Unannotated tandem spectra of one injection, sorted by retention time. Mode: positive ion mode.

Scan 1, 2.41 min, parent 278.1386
278.1418:999 261.1232:35 261.0890:27 260.1411:56 260.1323:51 260.1025:40 246.1260:36 242.1176:18 233.1295:26 233.0939:20 232.1346:21 228.1235:21 224.1224:53 220.0977:19 218.1162:38 217.0971:20 204.1010:18 194.1656:31 190.1350:22 168.0658:21 162.0915:20 148.0759:18 136.0765:18 130.0655:17 128.0712:22 126.0550:33 125.0602:20 113.0604:18 111.0446:30 110.0606:20 100.0762:24 98.0604:19 86.0720:21 85.0290:21 84.0450:27 83.0498:25

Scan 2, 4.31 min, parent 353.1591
336.1474:539 335.1558:999 335.1136:671 321.1450:576 317.1399:614 307.1176:346 299.1288:373 289.1449:473 289.1095:339 271.1331:414 257.1180:307 247.1311:306 243.1370:318 229.1219:564 215.1067:434 211.1120:304 203.1066:345 201.1276:386 201.0905:329 187.1119:357 185.0959:307 177.0910:349 173.0959:469 163.0757:339 161.0960:332 159.1171:355 157.1012:315 149.0963:414 145.1011:363 135.0808:406 133.1015:324 123.0805:381 119.0858:341 109.0652:442 107.0861:305 95.0497:353

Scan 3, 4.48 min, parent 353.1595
336.1467:524 335.1545:999 335.1129:550 321.1443:530 318.1368:345 317.1400:688 299.1286:363 289.1458:409 275.1306:359 271.1335:526 257.1165:346 229.1215:641 215.1065:527 203.1064:310 201.1285:365 201.0915:316 187.1120:395 185.0960:339 177.0909:319 175.1120:313 173.0966:449 163.0754:362 161.0960:442 159.1169:338 157.1008:304 149.0963:329 147.0802:347 145.1012:348 137.0600:305 135.0804:383 133.1012:330 123.0806:448 109.0652:357 105.0703:376 95.0497:416 83.0498:348

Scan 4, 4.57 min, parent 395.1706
395.1758:999 378.1592:223 377.1636:322 377.1234:216 363.1532:192 360.1477:121 359.1508:204 349.1265:162 331.1527:172 331.1198:152 313.1439:156 299.1285:112 285.1489:107 271.1324:108 253.1221:111 243.1375:112 243.1011:118 229.1228:151 227.1069:125 225.1277:110 215.1063:129 203.1064:110 199.1122:116 189.0898:105 187.1115:104 177.0912:124 173.0959:141 159.0805:126 157.1014:110 135.0807:118 123.0807:104 119.0855:117 109.0651:120 107.0858:106 97.0653:115 95.0495:124

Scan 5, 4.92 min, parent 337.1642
320.1526:295 319.1586:999 319.1199:783 305.1501:560 305.1113:458 301.1446:698 301.1095:352 291.1606:318 291.1236:491 273.1494:523 273.1146:418 259.1350:371 259.0988:286 255.1379:366 245.1191:310 241.1210:336 231.1364:317 231.0997:348 217.1203:302 213.1274:384 203.1063:421 199.1119:335 189.0902:290 188.0029:641 187.1116:337 175.1116:385 171.1169:303 161.0959:376 159.1169:321 157.1011:337 147.0808:336 145.1012:299 135.0805:294 123.0805:327 119.0856:293 107.0860:303

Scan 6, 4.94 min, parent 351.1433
351.1484:999 333.1751:286 333.1367:454 319.1646:141 319.1288:521 315.1608:178 315.1243:239 305.1409:241 301.1183:148 287.1657:177 287.1298:247 287.1018:241 276.0768:195 273.1154:178 269.1172:179 259.1310:155 245.1180:202 241.1221:173 227.1429:166 227.1057:206 217.1217:187 203.1056:156 199.1115:157 187.1114:143 177.0905:157 175.1119:166 173.0956:173 161.0962:143 157.1014:152 149.0963:159 135.0806:166 133.1013:163 123.0806:161 119.0858:165 109.0653:195 107.0859:155

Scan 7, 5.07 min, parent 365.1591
365.1629:999 348.1457:158 347.1917:164 347.1514:510 347.1133:174 333.1428:307 329.1758:161 329.1389:318 319.1555:241 311.1278:147 305.1407:169 301.1441:352 287.1288:198 283.1332:263 259.1334:235 255.1382:257 241.1223:243 227.1064:156 215.1066:147 213.1274:183 197.1324:146 189.0905:192 187.1114:179 175.1117:147 175.0748:156 173.0960:196 171.1168:196 161.0962:151 157.1010:168 145.1013:186 135.0808:167 133.1012:159 123.0805:165 119.0858:160 109.0652:193 107.0858:151

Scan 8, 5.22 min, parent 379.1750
379.1797:999 361.1652:559 361.1282:322 347.1576:179 343.1538:276 343.1170:187 333.1702:155 333.1337:234 319.1214:163 315.1584:291 315.1228:218 301.1435:164 297.1479:208 287.1285:165 283.1312:170 273.1134:170 259.0218:167 257.0051:274 255.1384:171 241.1219:185 229.1216:168 227.1429:185 227.1065:170 213.1272:188 213.0910:163 203.1059:160 199.1118:161 187.1113:154 185.0958:157 175.1121:157 171.1167:165 159.0804:161 157.1015:156 123.0807:163 121.0648:165 95.0496:157

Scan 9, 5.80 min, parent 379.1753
379.1787:999 362.1649:247 361.1659:788 361.1286:300 343.1551:522 333.1708:408 325.1432:233 319.1554:247 315.1594:576 301.1442:306 297.1489:337 287.1652:230 283.1334:285 273.1491:292 269.1540:263 259.1321:239 255.1381:384 241.1224:359 229.1223:273 227.1427:250 227.1066:244 213.0914:226 203.1065:226 199.1118:253 187.1116:256 177.0911:237 173.0960:278 161.0962:248 157.1012:276 149.0962:283 145.1013:256 135.0807:249 133.1014:238 119.0858:244 109.0651:258 107.0860:233

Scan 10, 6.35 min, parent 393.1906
393.1940:999 375.1815:665 375.1453:594 357.1704:519 347.1864:373 347.1490:372 329.1758:519 329.1391:309 315.1595:438 311.1645:357 287.1647:345 283.1698:312 283.1334:341 269.1541:344 255.1379:369 241.1226:371 227.1074:312 189.0911:292 187.1118:307 177.0913:320 175.0755:299 173.0962:374 171.1167:293 161.0966:336 159.1167:310 157.1011:364 145.1013:355 135.0805:346 133.1014:342 123.0808:395 121.1014:301 121.0650:296 119.0858:338 109.0652:434 107.0859:336 95.0861:308

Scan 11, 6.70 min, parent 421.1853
421.1819:999 403.2122:211 403.1709:519 385.2045:242 385.1595:279 375.1772:247 357.1675:300 343.1524:305 329.1731:213 325.1413:259 297.1470:207 189.0903:262 187.1115:234 177.0909:246 175.1116:207 175.0753:213 173.0961:220 171.1168:210 163.0754:210 161.0961:287 157.1009:218 149.0963:301 147.0804:215 145.1010:239 137.0597:207 135.0806:315 133.1012:282 123.0808:367 121.1015:244 119.0856:284 109.0652:279 107.0859:292 105.0703:209 95.0860:246 95.0497:266 93.0704:237

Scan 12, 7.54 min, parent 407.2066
389.1975:999 389.1569:544 371.1854:729 357.1695:482 343.1908:549 329.1753:801 311.1645:520 283.1693:569 269.1534:609 241.1224:602 213.1273:508 187.1118:551 173.0960:593 171.1168:655 165.0910:498 161.0963:734 159.1168:651 159.0805:598 157.1011:604 151.0755:567 149.0961:626 147.0805:526 145.1014:528 135.0804:739 133.1012:684 131.0859:493 123.0807:763 121.1014:742 119.0858:892 109.1016:532 109.0651:602 107.0857:723 105.0703:538 95.0860:730 93.0704:690 81.0705:549

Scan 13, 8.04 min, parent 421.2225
403.2145:837 389.2032:430 389.1541:454 385.2018:620 343.1904:450 325.1797:542 241.1229:485 217.1219:435 191.1062:440 189.0914:509 187.1117:480 175.1115:486 173.0964:572 171.1168:515 165.0908:465 161.0960:668 159.1166:583 157.1010:625 149.0963:777 147.0804:532 145.1014:707 137.0962:432 135.0805:703 133.1012:786 123.0807:721 121.1014:656 119.0858:898 109.1016:631 109.0652:729 107.0858:999 105.0703:464 97.0651:433 95.0860:713 95.0496:488 93.0705:549 81.0706:534

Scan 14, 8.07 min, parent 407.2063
407.2094:999 389.1941:539 375.1815:340 371.1839:312 361.2003:282 357.1692:299 343.1902:376 329.1750:402 311.1646:269 269.1536:285 213.1276:272 199.1119:294 187.1117:297 173.0959:291 165.0911:273 161.0960:388 159.1168:340 159.0806:286 157.1015:408 149.0965:376 145.1013:337 137.0962:276 135.0804:420 133.1013:456 131.0859:319 123.0807:390 121.1014:429 119.0857:444 109.1014:313 109.0651:434 107.0860:474 105.0704:344 95.0862:341 95.0498:286 93.0704:404 81.0705:352

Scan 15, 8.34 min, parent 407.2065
407.2093:947 389.1944:542 375.1796:397 357.1696:311 329.1754:439 311.1642:309 285.0191:999 269.1541:339 199.1116:329 187.1118:339 177.0907:334 175.1118:448 173.0961:311 171.1169:323 161.0960:412 159.1167:461 157.1011:393 151.0753:298 149.0962:480 147.1167:375 147.0804:340 145.1013:408 137.0961:325 135.0805:425 133.1012:499 123.0805:480 121.1013:503 119.0857:443 109.1015:423 109.0652:385 107.0860:538 105.0703:347 95.0860:610 95.0495:308 93.0704:411 81.0704:415

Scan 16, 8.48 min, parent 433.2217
433.2276:999 415.2070:548 355.1905:377 217.1216:311 201.1276:296 199.1119:350 189.1278:319 187.1122:368 177.0910:348 175.1120:359 173.0961:398 165.0912:310 161.0962:503 159.1169:461 157.1013:363 151.0755:329 149.0961:374 147.1172:301 147.0805:330 145.1011:424 135.0806:457 133.1014:507 131.0855:293 123.0806:485 121.1014:506 121.0652:317 119.0857:464 109.1013:353 109.0652:442 107.0859:568 105.0703:469 97.0653:300 95.0861:508 95.0497:328 93.0704:411 81.0705:430

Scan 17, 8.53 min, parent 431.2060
431.2027:999 413.2412:189 413.1877:247 395.2242:145 371.1828:142 367.2255:150 217.1222:145 203.1067:190 199.1120:149 189.0903:148 187.1114:176 177.0909:152 175.1120:205 173.0957:170 171.1166:167 161.0963:217 159.1167:179 157.1012:186 149.0961:207 147.1165:177 147.0804:163 145.1012:221 135.0806:220 133.1011:261 131.0856:163 123.0807:160 121.1014:249 119.0858:295 109.1016:235 109.0651:175 107.0859:303 105.0704:186 95.0860:253 95.0498:146 93.0704:204 81.0706:170

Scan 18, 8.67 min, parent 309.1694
309.1732:711 291.1952:418 291.1592:683 277.1437:800 273.1849:353 263.1645:556 259.1330:515 249.1478:855 245.1534:407 231.1380:999 217.1223:610 213.1270:334 203.1432:419 203.1069:346 189.1275:551 189.0907:350 185.1327:345 175.1119:405 175.0753:322 171.1166:544 161.1325:384 161.0960:474 159.1166:340 157.1012:377 149.0960:323 147.1167:370 147.0801:325 145.1013:433 135.0804:346 133.1013:521 121.1012:400 119.0857:503 109.1016:346 107.0859:424 95.0860:472 81.0704:336

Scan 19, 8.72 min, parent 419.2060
419.2036:999 401.2367:276 401.1870:252 387.1780:206 341.1751:249 229.1229:206 175.1116:262 173.0960:253 171.1168:246 165.0910:243 163.1118:213 161.0963:313 159.1168:286 157.1010:259 151.0756:217 149.0961:256 147.1168:259 147.0802:235 145.1013:326 137.0962:209 135.0804:266 133.1013:349 123.0807:363 121.1015:316 121.0651:222 119.0856:378 109.1015:269 109.0652:275 107.0858:395 105.0704:242 97.0651:207 95.0860:350 95.0496:213 93.0704:273 83.0497:207 81.0705:285

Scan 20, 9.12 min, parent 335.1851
335.1834:999 317.2117:574 317.1750:537 303.1599:468 299.2010:363 289.1805:309 285.1490:290 275.1648:551 271.2061:286 271.1699:293 257.1539:523 243.1381:373 229.1586:293 229.1228:325 215.1432:454 201.1276:352 197.1327:286 187.1120:337 183.1174:281 175.1119:279 173.1323:296 171.1169:347 161.0960:285 159.1168:380 157.1011:311 149.0961:287 145.1011:336 135.0805:325 133.1012:426 123.0807:281 121.1014:401 119.0857:478 109.1016:313 107.0858:379 105.0702:296 95.0860:385

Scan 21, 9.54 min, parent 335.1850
335.1834:999 317.2111:493 317.1744:271 303.1595:319 299.2004:271 289.2159:194 275.1642:289 257.1540:291 243.1379:253 229.1585:209 215.1430:280 215.1071:194 201.1273:229 197.1324:203 187.1480:226 187.1120:225 173.1324:217 173.0962:209 171.1164:208 159.1167:264 157.1012:193 149.0961:239 147.1169:237 145.1011:267 135.0803:237 133.1012:296 123.0807:227 121.1015:322 119.0857:313 109.1014:281 109.0650:236 107.0858:295 105.0702:227 95.0860:286 93.0703:216 81.0704:266

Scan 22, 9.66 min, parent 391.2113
391.2091:999 373.2384:398 373.2005:408 359.2249:284 359.1856:424 341.1747:323 313.1802:423 299.1646:295 241.1316:828 219.1517:298 197.1324:324 187.1115:270 185.1321:279 175.1119:307 161.0964:315 159.1170:365 157.1009:270 149.0964:342 149.0235:533 147.1166:289 145.1012:386 137.0964:278 135.1169:274 135.0806:335 133.1012:447 123.0807:354 121.1015:517 119.0859:424 109.1015:477 109.0653:386 107.0860:532 105.0702:274 95.0861:440 95.0496:303 93.0704:298 81.0705:337

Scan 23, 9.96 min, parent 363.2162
363.2213:827 345.2059:650 331.1903:882 313.1801:607 303.1956:568 285.1851:682 271.1695:554 257.1532:441 237.1096:839 231.1379:436 225.1281:466 187.1124:449 183.1171:443 173.1327:460 173.0960:523 161.0964:453 159.1170:606 157.1010:533 149.0964:660 147.1168:544 145.1011:766 137.0960:739 135.1167:450 135.0807:597 133.1012:698 131.0856:455 123.0805:516 121.1014:800 119.0857:819 109.1013:587 109.0652:572 107.0858:799 105.0702:508 95.0860:999 93.0703:621 81.0705:805

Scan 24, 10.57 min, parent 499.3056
499.3092:999 467.2831:267 233.1534:305 229.1222:269 215.1432:260 199.1488:243 199.1123:242 187.1480:324 185.1324:310 175.1122:308 173.1325:360 173.0957:257 171.1166:276 161.1324:252 161.0961:323 159.1168:464 157.1016:261 149.0964:256 147.1168:380 145.1011:511 135.1171:335 135.0803:363 133.1013:545 131.0859:331 123.1171:355 123.0809:260 121.1014:599 119.0858:539 109.1015:511 109.0648:291 107.0859:618 105.0704:427 95.0860:631 95.0496:285 93.0703:397 81.0706:434

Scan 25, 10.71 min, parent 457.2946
439.2825:386 425.2676:325 401.1941:753 213.1274:352 199.1483:319 199.1123:333 185.1334:391 175.1481:384 175.1125:397 173.1325:414 163.1113:353 161.1323:408 161.0956:388 159.1168:648 157.1011:452 149.1324:363 149.0961:406 147.1163:540 145.1014:582 137.0963:530 135.1169:611 135.0806:481 133.1015:749 131.0856:374 123.1170:610 123.0806:454 121.1015:850 119.0857:722 109.1015:893 109.0654:373 107.0859:807 105.0702:651 95.0861:999 93.0704:615 83.0861:329 81.0705:750

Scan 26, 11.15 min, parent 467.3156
467.3220:999 449.3079:420 435.2953:286 256.2351:424 255.2325:219 233.1537:265 231.1386:180 215.1434:189 201.1642:181 187.1486:173 173.1328:207 171.1166:193 161.1325:212 161.0966:179 159.1167:328 157.1009:250 149.0960:161 147.1167:351 145.1014:322 135.1167:256 135.0808:174 133.1014:400 131.0858:251 123.1170:265 123.0811:168 121.1013:386 119.0857:379 117.0549:208 109.1015:438 109.0651:161 107.0859:391 105.0703:296 95.0861:453 93.0704:244 89.0603:157 81.0705:405

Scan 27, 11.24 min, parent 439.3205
439.3269:999 421.3145:239 365.2848:118 228.2041:120 215.1438:129 201.1641:137 199.1484:129 187.1485:127 185.1325:141 175.1483:124 173.1331:193 173.0964:141 171.1167:144 163.1122:146 161.1328:175 161.0961:179 159.1169:267 157.1008:159 149.1328:189 147.1166:225 145.1014:208 143.0858:115 135.1170:265 135.0808:118 133.1013:328 131.0858:158 123.1171:259 121.1015:316 119.0859:236 109.1016:374 107.0858:295 105.0704:280 95.0860:360 93.0703:236 83.0861:131 81.0705:295

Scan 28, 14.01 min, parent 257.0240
257.0243:999 239.1434:55 239.1067:33 221.1169:37 215.1053:29 211.1486:45 201.1275:34 197.1331:32 197.0963:39 193.1223:50 188.9867:34 183.1165:32 179.1067:69 175.1117:31 171.1164:29 169.1004:32 161.0961:40 157.1015:35 153.0100:56 151.0758:37 137.0963:37 135.0805:51 133.1013:81 125.0155:63 123.0809:52 121.1016:43 119.0861:39 109.1016:40 109.0653:37 105.0701:51 95.0860:42 95.0496:59 93.0703:33 83.0494:28 81.0703:38 80.9485:54

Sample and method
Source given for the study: environmental samples
MS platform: Q Exactive
Preparation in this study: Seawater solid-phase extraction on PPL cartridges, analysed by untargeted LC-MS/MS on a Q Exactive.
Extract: PPL solid-phase extraction
Material: coastal sea water DOM
Data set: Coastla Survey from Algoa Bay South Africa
